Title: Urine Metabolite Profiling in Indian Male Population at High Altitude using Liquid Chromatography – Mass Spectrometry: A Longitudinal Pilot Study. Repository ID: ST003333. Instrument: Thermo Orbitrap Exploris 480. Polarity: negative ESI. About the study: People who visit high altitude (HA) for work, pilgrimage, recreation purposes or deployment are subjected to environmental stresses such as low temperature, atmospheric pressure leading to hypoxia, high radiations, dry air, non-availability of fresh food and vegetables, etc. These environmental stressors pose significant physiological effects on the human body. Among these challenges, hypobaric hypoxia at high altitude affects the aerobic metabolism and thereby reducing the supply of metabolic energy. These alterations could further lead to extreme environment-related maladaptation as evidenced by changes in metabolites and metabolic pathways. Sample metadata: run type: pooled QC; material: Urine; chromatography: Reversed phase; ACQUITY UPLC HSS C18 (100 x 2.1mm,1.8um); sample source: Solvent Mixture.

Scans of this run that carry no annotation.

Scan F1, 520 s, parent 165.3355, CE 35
59.014 (999), 69.100 (271), 70.927 (284), 71.014 (496), 85.029 (327), 89.024 (836), 101.024 (702), 108.020 (381), 111.045 (291), 121.029 (423), 121.065 (296), 136.932 (337), 147.045 (831)

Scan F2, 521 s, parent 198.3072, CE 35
155.107 (34), 160.842 (369), 162.839 (999)

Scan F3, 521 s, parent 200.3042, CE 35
87.045 (40), 158.118 (50), 162.839 (999), 164.836 (874)

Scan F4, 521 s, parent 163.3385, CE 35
83.886 (605), 119.050 (999), 159.197 (669)

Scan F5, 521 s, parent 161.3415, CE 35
52.991 (331), 57.034 (652), 59.014 (999), 63.040 (378), 64.078 (339), 87.008 (399), 99.045 (395), 101.024 (392), 127.061 (342), 130.139 (356)

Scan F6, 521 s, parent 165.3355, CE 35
59.014 (962), 71.014 (490), 74.901 (271), 75.060 (308), 88.973 (289), 89.024 (999), 101.024 (525), 103.040 (323), 121.029 (704), 121.066 (464), 136.932 (301), 144.987 (282), 147.045 (598)

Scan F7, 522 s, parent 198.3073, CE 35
74.024 (38), 160.842 (349), 162.839 (999)

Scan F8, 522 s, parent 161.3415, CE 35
57.034 (509), 59.014 (495), 93.031 (331), 99.045 (999), 125.873 (323), 159.147 (253)

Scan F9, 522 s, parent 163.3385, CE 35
65.030 (899), 66.996 (885), 146.113 (905), 158.958 (867), 159.076 (999)

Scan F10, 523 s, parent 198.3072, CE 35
74.024 (37), 160.842 (380), 162.839 (999)

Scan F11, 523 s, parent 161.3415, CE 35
57.035 (348), 59.014 (551), 62.043 (317), 99.045 (999), 159.155 (421), 159.209 (365)

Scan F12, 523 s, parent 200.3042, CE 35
87.045 (37), 158.118 (60), 162.839 (999), 164.836 (910)
